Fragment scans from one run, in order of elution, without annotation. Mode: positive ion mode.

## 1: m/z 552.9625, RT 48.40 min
223.2110 3
239.0690 4
239.9970 3
301.0101 2
356.6650 28
383.4450 3
383.8920 3
384.7490 100
425.7990 4
426.8180 61
468.9040 39
510.8871 21

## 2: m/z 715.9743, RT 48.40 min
357.9720 11
383.8771 11
384.8200 34
385.6670 45
385.9970 16
399.7300 19
400.8690 21
401.8000 15
425.7151 11
426.7660 30
427.7371 59
441.7581 25
442.7700 31
468.8841 14
469.8380 68
483.8800 28
484.8021 25
495.8960 10
496.8400 13
497.8410 12
510.9140 23
511.9100 100
515.2950 12
515.8220 37
522.7130 25
523.1120 13
526.9020 9
536.8210 13
537.7850 14
543.7910 31
550.8500 9
564.8561 32
565.9990 23
579.9460 48
592.9641 18
607.0070 54

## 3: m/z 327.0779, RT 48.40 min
57.0080 7
68.9910 4
73.0680 8
84.9071 3
91.1261 8
97.0730 2
98.9261 15
154.0600 6
171.9310 2
176.0160 2
221.0670 77
225.1000 37
225.9640 3
229.0680 2
232.9980 3
233.9881 5
239.0910 100
239.7440 3
244.1040 3
286.2211 4
295.3600 3
310.0231 2

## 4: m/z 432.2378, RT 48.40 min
69.8950 3
72.9360 10
73.9280 7
84.9861 6
88.0910 5
88.9720 4
98.9670 9
100.1260 6
102.8761 5
119.0630 100
127.0780 6
128.9690 3
133.0320 12
135.0490 64
151.0480 6
161.1221 3
165.1041 3
167.0001 5
168.0431 6
174.9350 3
204.1400 4
212.9841 4
263.3310 3
301.3450 3
319.2800 3
354.1420 3
360.0651 5
361.1930 4
361.8570 8
362.1970 7
369.0600 3
376.3460 4
397.2721 5
414.1050 7
415.0610 4
432.2390 24

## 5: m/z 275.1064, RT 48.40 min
56.9880 31
69.0311 6
71.0771 13
80.9370 9
84.9530 6
87.1200 5
87.9781 4
88.8900 11
95.0190 16
102.1110 5
105.0240 100
107.0341 8
109.0111 5
121.0441 8
123.0881 20
131.1280 7
133.1360 9
135.1460 6
146.9030 6
149.0310 24
158.9491 10
163.0261 8
164.9730 8
173.0770 14
177.1050 6
187.0950 11
197.0380 36
201.2470 10
210.9741 5
215.0261 12
218.8920 6
221.9290 4
229.1330 6
233.1270 10
246.9970 5
257.1931 39

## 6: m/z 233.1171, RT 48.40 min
56.9370 100
58.9241 29
67.0440 7
68.9371 19
70.9560 6
81.0350 10
83.0920 10
90.8921 6
93.0581 14
95.0750 31
97.0670 8
109.1460 8
111.0761 6
117.1180 6
119.1401 10
121.0881 26
131.1230 15
133.0680 10
135.1001 25
144.9611 8
147.0461 8
149.0460 24
150.8770 9
158.9491 18
162.9081 10
172.9981 15
174.9270 7
177.0830 43
177.9100 18
187.1450 19
190.8980 10
197.0050 8
205.0620 15
214.9560 8
215.2690 13
218.8390 6

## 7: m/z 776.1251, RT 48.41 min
385.3510 16
385.7261 15
386.6891 44
401.7711 14
402.7941 30
427.8201 20
428.7180 32
429.1200 23
469.6690 20
470.0510 22
470.7861 46
485.8021 46
497.8851 24
512.8160 18
513.1960 48
515.9920 16
516.7670 47
517.1480 22
517.8990 15
528.1560 24
528.6721 16
538.9270 16
543.8310 16
544.8130 54
545.3260 23
554.9080 28
566.7940 19
580.9761 66
586.7200 18
592.0300 15
594.5380 14
607.8820 28
608.2520 28
718.1050 100
760.3190 17
761.1470 15

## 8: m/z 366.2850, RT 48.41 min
56.9010 86
58.9770 13
68.9481 26
71.0481 20
80.9150 19
82.9810 16
86.0600 10
87.0681 15
88.9860 29
96.9320 29
101.0440 100
102.1230 38
121.9480 9
123.0720 23
134.0070 9
138.9680 11
162.9950 12
165.0450 8
171.0460 11
181.0930 11
194.0530 16
195.1750 8
197.2110 11
201.1580 9
209.0480 9
219.2471 13
223.8230 9
234.9120 12
284.1081 21
305.0991 9
306.0171 23
309.9820 13
324.2430 11
331.3530 40
334.0620 11
349.3411 32

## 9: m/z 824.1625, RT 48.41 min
86.0020 14
88.0950 30
102.0211 47
184.0830 59
279.1230 13
374.4341 16
390.8060 10
396.6841 16
400.7631 19
427.0680 10
441.5330 25
459.8820 15
468.7320 39
479.0781 12
496.2980 10
509.8921 16
510.7931 32
524.7830 11
525.8741 39
536.4211 11
549.4540 10
550.5021 12
552.9910 100
563.5391 13
569.4800 10
572.0730 11
584.8100 85
595.8890 14
610.2861 13
648.0490 10
666.8410 24
716.2940 11
740.5800 31
763.8480 13
765.2710 12
796.1590 19

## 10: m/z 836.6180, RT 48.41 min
85.9300 2
184.0580 100
185.0480 14
201.9010 2
204.1081 2
212.1731 3
240.2730 2
426.3380 3
491.4850 2
550.3850 3
552.4561 5
563.4891 5
565.2880 4
577.5120 9
578.5060 5
593.4600 4
610.4460 2
654.7020 10
655.0361 3
777.8740 2
778.5590 6

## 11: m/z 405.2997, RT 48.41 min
56.9261 37
71.0850 41
84.0660 13
84.9621 31
101.9750 23
103.0130 13
109.0300 11
149.0300 100
167.0761 14
168.9230 9
193.2000 9
201.2341 9
220.8920 14
221.9360 14
223.0640 31
223.8870 10
224.2210 21
224.9880 14
225.9291 36
226.9910 71
228.0270 36
228.9600 24
239.0691 29
240.0530 29
241.0131 17
242.0641 18
285.0110 11
296.1400 14
298.0610 42
300.1100 31
300.8630 16
301.9841 13
316.0701 15
327.3260 13
345.2191 18
370.1660 14

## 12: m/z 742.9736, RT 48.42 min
102.0610 7
183.9951 37
360.6750 7
372.2010 13
383.7830 15
398.7260 11
411.0480 7
411.8980 29
412.7591 9
425.9071 10
440.8361 6
441.3910 13
453.5231 18
453.9710 20
454.5251 8
467.9191 24
468.7780 12
469.7951 13
484.0161 12
494.8450 15
495.6600 27
495.9800 7
503.5080 6
509.8241 19
510.8160 87
513.9050 8
537.8990 79
538.4091 9
563.8420 8
577.5450 11
578.0041 11
591.3200 6
618.7531 16
619.3040 8
620.0341 100
701.2500 7

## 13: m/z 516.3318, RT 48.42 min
85.0991 4
89.0300 13
102.0851 100
119.0740 13
132.9910 2
327.2430 8
355.0591 8
379.4621 2
393.6550 3
447.2150 2

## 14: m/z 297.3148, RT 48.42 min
54.8991 69
57.0321 28
59.0090 4
68.9830 13
71.0490 7
72.9441 24
75.0150 7
78.9540 7
83.0530 11
85.0700 10
86.9770 3
91.0661 24
93.0250 8
97.0210 12
99.1300 4
107.0941 6
109.1410 6
111.0420 4
121.0300 6
125.0960 4
135.0861 4
138.9170 3
142.1170 5
203.0571 5
211.0690 3
213.2061 3
225.0410 42
226.0420 22
227.0410 100
227.9720 5
229.0010 17
251.1101 4
266.9460 4
279.1380 4
280.9620 13
283.0040 16

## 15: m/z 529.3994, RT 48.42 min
59.9921 4
88.0321 2
102.0680 100
104.0790 35
184.0470 35
511.3860 7

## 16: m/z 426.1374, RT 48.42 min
56.8910 14
83.0880 5
88.0571 14
99.0200 5
101.0920 25
117.0271 4
123.1090 4
142.1400 3
142.9870 3
155.0610 2
165.0850 3
174.8780 2
202.1570 4
229.0000 23
229.9521 3
230.9021 4
271.0870 44
275.2090 2
281.8100 3
289.1880 9
325.7531 2
330.0211 4
345.0980 5
348.9840 33
354.6570 5
356.0440 100
368.2381 2
369.9531 15
375.6860 3
381.4261 3
382.7800 5
383.3480 18
383.8240 34
384.2580 12
386.1890 3
409.3640 8

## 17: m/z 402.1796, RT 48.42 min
56.9740 85
71.0541 89
88.0080 14
100.1370 13
101.9500 35
120.9960 18
123.0461 16
148.9361 95
166.1471 25
167.1540 18
169.0290 14
169.9350 13
183.9670 14
193.1741 19
202.1901 15
223.0151 46
223.9750 51
224.8670 33
225.9301 100
227.0710 86
228.0031 69
228.9310 15
239.0760 41
240.2030 57
241.0121 38
242.1020 64
250.9570 18
263.8900 15
296.2030 33
297.0361 52
298.1041 97
300.0051 69
300.9140 17
304.1340 14
363.1930 17
387.0551 17

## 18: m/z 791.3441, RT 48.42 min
141.9851 5
148.9850 3
175.0290 2
184.0421 100
202.0770 2
264.2040 2
314.0390 6
314.3730 20
315.3260 74
316.1450 2
329.0510 3
354.1651 5
437.0120 3
476.5310 2
495.4030 5
519.7030 2
521.9470 2
532.7231 6
548.4370 2
565.8010 2
581.4190 2
651.5570 15
662.9641 3
668.5050 3
698.2271 2
719.0780 3
733.6270 4
775.3620 20

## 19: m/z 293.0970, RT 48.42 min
56.9430 19
58.9660 14
69.0221 5
71.0390 10
81.0620 8
87.0640 3
94.9370 4
97.1300 8
101.0431 100
105.1400 4
109.0920 5
117.0811 3
118.9310 3
120.9330 3
123.0480 90
133.0760 3
137.0660 4
145.0410 3
147.1430 3
148.0050 4
149.0251 33
153.0500 4
177.2181 6
178.1560 3
179.1091 3
185.0070 3
189.0910 3
191.1270 5
197.0550 16
209.2680 3
218.8490 3
233.1070 5
234.9660 3
237.0321 8
250.9801 4
257.0381 8

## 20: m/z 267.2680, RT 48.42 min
54.9291 14
57.0390 100
67.0491 11
69.0710 19
71.0381 9
73.0310 7
81.0570 17
85.0140 20
93.1170 7
97.1320 14
98.8721 27
101.0520 9
105.0951 16
107.0390 16
109.0630 25
119.1560 9
121.0330 11
123.0310 34
133.0401 15
135.0201 10
137.0770 14
147.0320 14
149.0871 16
151.1671 18
153.0891 15
154.9451 10
163.0780 10
165.0270 17
166.9091 7
168.9950 14
179.0210 14
207.2441 13
221.1391 9
230.9631 9
239.1910 10
248.9690 10

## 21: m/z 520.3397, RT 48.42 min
73.0360 2
88.0141 19
102.0900 100
104.0550 27
132.9310 3
159.0220 2
167.0050 4
184.0110 43
221.0221 3
225.0401 2
226.8641 3
252.2060 2
299.0580 13
300.0410 6
345.8770 4
383.2910 3
415.9871 2
439.3380 3
443.0580 3
502.2270 3
502.5300 4

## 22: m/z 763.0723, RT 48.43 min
85.0570 8
88.0880 38
102.0600 100
103.1411 8
110.9380 5
184.0970 6
185.8480 9
188.9990 5
286.3300 21
298.7631 11
301.1850 9
301.9190 7
302.9830 6
348.1280 6
358.7840 9
360.1850 5
383.6500 5
407.4820 7
425.6971 11
426.5090 8
432.4320 6
445.8740 7
453.0020 6
482.9920 6
495.4340 5
495.8201 5
523.9051 7
524.5860 5
525.7420 5
526.9770 6
537.3760 5
551.9140 10
579.3420 7
595.8330 6
619.9040 11
701.8600 7

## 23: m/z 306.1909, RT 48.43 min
54.9770 5
57.0851 7
70.9860 8
72.9950 17
73.9531 2
88.0611 58
95.0691 6
99.0500 100
99.9321 5
107.1280 3
110.9450 2
111.9580 5
119.0070 2
119.9551 4
121.9890 3
135.0240 4
135.9681 3
142.9200 2
165.1680 7
177.9820 2
182.8730 2
196.9721 4
200.0670 3
201.1431 4
206.0590 3
217.9631 6
219.0311 4
228.0691 2
232.2080 2
246.0060 4
260.1290 4
264.2440 11
269.9711 5
276.7340 3
287.9841 6
288.2850 5

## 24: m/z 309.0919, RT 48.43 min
56.9901 16
58.9400 100
95.0151 4
116.9980 9
123.1060 33
135.0761 2
141.0450 3
193.1530 2
212.9130 2
213.2320 5
231.1371 3

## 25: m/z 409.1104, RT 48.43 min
55.0770 4
56.9951 10
69.0830 8
80.9301 7
94.9950 6
102.0030 6
111.0620 8
123.0710 6
132.9741 5
138.8430 3
145.1510 4
145.9691 5
149.1500 4
173.1001 3
177.0321 4
178.8980 5
184.1351 5
190.9870 6
195.1390 4
202.1090 4
228.9720 79
271.0141 100
280.3150 9
284.3531 6
289.1880 5
299.1930 4
300.9940 5
327.8730 3
337.0710 4
349.3121 5
352.9210 10
353.4350 6
356.7620 6
365.0670 4
380.7270 3
392.2010 4

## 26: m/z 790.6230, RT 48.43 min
94.9640 4
136.9230 3
141.9750 5
163.8590 2
184.0571 100
184.9711 23
186.0621 8
328.9500 2
508.8950 6
525.8940 2
605.5851 3
607.5140 6
637.1930 2
649.8760 2

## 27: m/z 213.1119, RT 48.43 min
54.9930 44
56.9430 73
66.9810 10
69.0650 100
71.0750 14
72.9500 8
79.0170 17
81.0760 17
83.1131 34
87.9400 16
90.9990 12
92.9660 19
95.1220 18
97.1140 33
99.0160 37
104.9120 6
109.0111 18
111.0730 24
120.9680 18
123.0711 17
125.1460 10
125.9840 18
127.1050 10
128.8460 8
131.0960 9
135.1330 12
137.0360 7
139.0730 15
140.9881 35
143.0150 17
149.1160 14
153.0940 8
157.0210 23
171.0881 32
185.1350 26
195.1220 13

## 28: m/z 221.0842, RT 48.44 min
44.9930 4
56.9520 4
69.0840 2
72.9540 22
74.0851 4
74.9481 8
81.0851 2
91.0600 22
91.9840 3
93.0120 14
97.0110 3
107.0641 2
109.0760 3
121.0620 5
123.1130 3
135.1271 3
145.0270 2
149.0161 100
152.9440 3
163.0800 3
177.0450 6
180.9120 3
205.0240 3
209.0010 9

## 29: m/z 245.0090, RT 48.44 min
55.0050 100
55.9641 46
57.0110 19
72.9590 19
73.9600 11
81.0740 17
83.1030 59
84.0860 52
95.0400 18
97.0830 22
99.0130 75
100.9850 12
107.1210 23
109.1331 18
111.0570 20
114.0301 14
115.0300 16
118.9191 64
121.0071 20
132.9610 25
135.0261 24
143.0110 26
144.9500 80
147.0790 21
157.1151 14
159.0310 19
160.9860 71
162.9730 88
163.8180 13
175.0550 15
182.9760 18
185.0190 13
216.9881 45
218.9681 24
227.0150 12
228.0721 13

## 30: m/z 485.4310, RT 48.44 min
58.9210 100
74.0500 3
84.9780 2
86.9620 5
87.8920 3
88.9080 3
102.0640 56
133.0630 3
147.1890 3
159.0110 3
168.8480 2
181.0650 3
202.1911 22
210.9650 4
259.1490 4
284.2180 13
284.7400 7
285.0610 3
324.1020 4
336.7990 2
349.2331 2
357.7770 9
371.7161 6
373.7030 14
374.0040 9
377.0650 3
378.2201 3
401.9730 4
403.3620 3
405.0770 3
413.7850 2
415.6650 5
429.1710 3
442.3930 3
444.9720 3
467.0821 5

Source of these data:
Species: Homo sapiens
Instrument: Orbitrap Eclipse
Study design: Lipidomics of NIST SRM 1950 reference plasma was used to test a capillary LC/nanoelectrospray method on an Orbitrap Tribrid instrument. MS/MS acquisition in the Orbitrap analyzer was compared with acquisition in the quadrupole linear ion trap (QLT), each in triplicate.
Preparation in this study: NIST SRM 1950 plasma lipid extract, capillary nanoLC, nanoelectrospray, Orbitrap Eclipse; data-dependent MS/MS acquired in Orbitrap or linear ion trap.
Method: MS/MS in quadrupole linear ion trap
Material: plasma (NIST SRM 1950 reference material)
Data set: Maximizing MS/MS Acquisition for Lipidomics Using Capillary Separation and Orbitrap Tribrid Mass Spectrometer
